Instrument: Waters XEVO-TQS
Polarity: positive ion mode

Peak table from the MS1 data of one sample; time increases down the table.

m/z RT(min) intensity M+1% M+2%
149.983 5.77 1.5e6 - -
288.817 5.77 1.5e6 - -
158.945 5.77 1.4e6 - -
181.475 5.77 1.4e6 - -
164.513 5.77 1.3e6 - -
298.931 5.77 1.3e6 - -
180.131 5.77 1.2e6 - -
185.060 5.77 1.2e6 - -
269.615 5.77 1.1e6 - -
315.765 5.77 1.1e6 - -
315.701 5.77 1.0e6 - -
254.701 5.77 1.0e6 - -
268.655 5.77 9.6e5 - -
255.341 5.77 8.7e5 - -
167.010 5.77 7.7e5 - -
256.685 5.82 4.4e6 - -
139.230 5.82 4.4e6 - -
199.526 5.82 4.4e6 - -
138.526 5.82 4.3e6 - -
198.758 5.82 4.3e6 - -
199.142 5.82 4.2e6 - -
255.981 5.82 4.1e6 - -
256.557 5.82 4.1e6 - -
297.458 5.82 4.0e6 - -
256.813 5.82 4.0e6 - -
298.163 5.82 4.0e6 - -
198.566 5.82 3.8e6 - -
256.941 5.82 3.5e6 - -
214.056 5.82 3.5e6 - -
139.294 5.82 3.5e6 - -
256.749 5.82 3.4e6 - -
198.630 5.82 3.4e6 - -
199.462 5.82 3.3e6 - -
213.800 5.82 3.1e6 - -
257.005 5.82 3.0e6 - -
138.462 5.82 2.8e6 - -
213.672 5.82 2.7e6 - -
161.761 5.82 2.7e6 - -
171.618 5.82 2.7e6 - -
158.304 5.82 2.7e6 - -
171.682 5.82 2.6e6 - -
141.022 5.82 2.6e6 - -
200.358 5.82 2.6e6 - -
372.668 5.82 2.4e6 - -
140.894 5.82 2.4e6 - -
181.411 5.82 2.3e6 - -
198.502 5.82 2.2e6 - -
372.860 5.82 2.2e6 - -
252.717 5.82 2.2e6 - -
172.130 5.82 2.1e6 - -
172.066 5.82 2.1e6 - -
159.009 5.82 2.0e6 - -
214.952 5.82 2.0e6 - -
179.235 5.82 1.9e6 - -
181.796 5.82 1.9e6 - -
159.201 5.82 1.9e6 - -
213.480 5.82 1.8e6 - -
141.726 5.82 1.8e6 - -
140.830 5.82 1.8e6 - -
182.052 5.82 1.8e6 - -
199.334 5.82 1.7e6 - -
414.402 5.82 1.6e6 - -
214.696 5.82 1.6e6 - -
143.839 5.82 1.6e6 - -
158.817 5.82 1.6e6 - -
140.510 5.82 1.5e6 - -
162.273 5.82 1.5e6 - -
215.016 5.82 1.5e6 - -
315.893 5.82 1.4e6 - -
288.689 5.82 1.4e6 - -
278.576 5.82 1.4e6 - -
372.348 5.82 1.3e6 - -
214.888 5.82 1.3e6 - -
142.046 5.82 1.3e6 - -
163.937 5.82 1.3e6 - -
163.873 5.82 1.3e6 - -
372.476 5.82 1.2e6 - -
255.021 5.82 1.2e6 - -
414.530 5.82 1.2e6 - -
296.882 5.82 1.1e6 - -
141.918 5.82 1.1e6 - -
246.636 5.82 1.1e6 - -
251.053 5.82 1.1e6 - -
143.583 5.82 1.1e6 - -
254.573 5.82 1.0e6 - -
298.803 5.82 9.5e5 - -
257.069 5.88 4.3e6 - -
199.206 5.88 4.3e6 - -
256.877 5.88 4.0e6 - -
198.694 5.88 4.0e6 - -
97.561 5.88 3.9e6 - -
255.597 5.88 3.8e6 - -
214.120 5.88 3.5e6 - -
256.621 5.88 3.5e6 - -
256.493 5.88 3.4e6 - -
213.992 5.88 3.1e6 - -
98.265 5.88 2.9e6 - -
140.766 5.88 2.8e6 - -
171.874 5.88 2.8e6 - -
182.116 5.88 2.7e6 - -
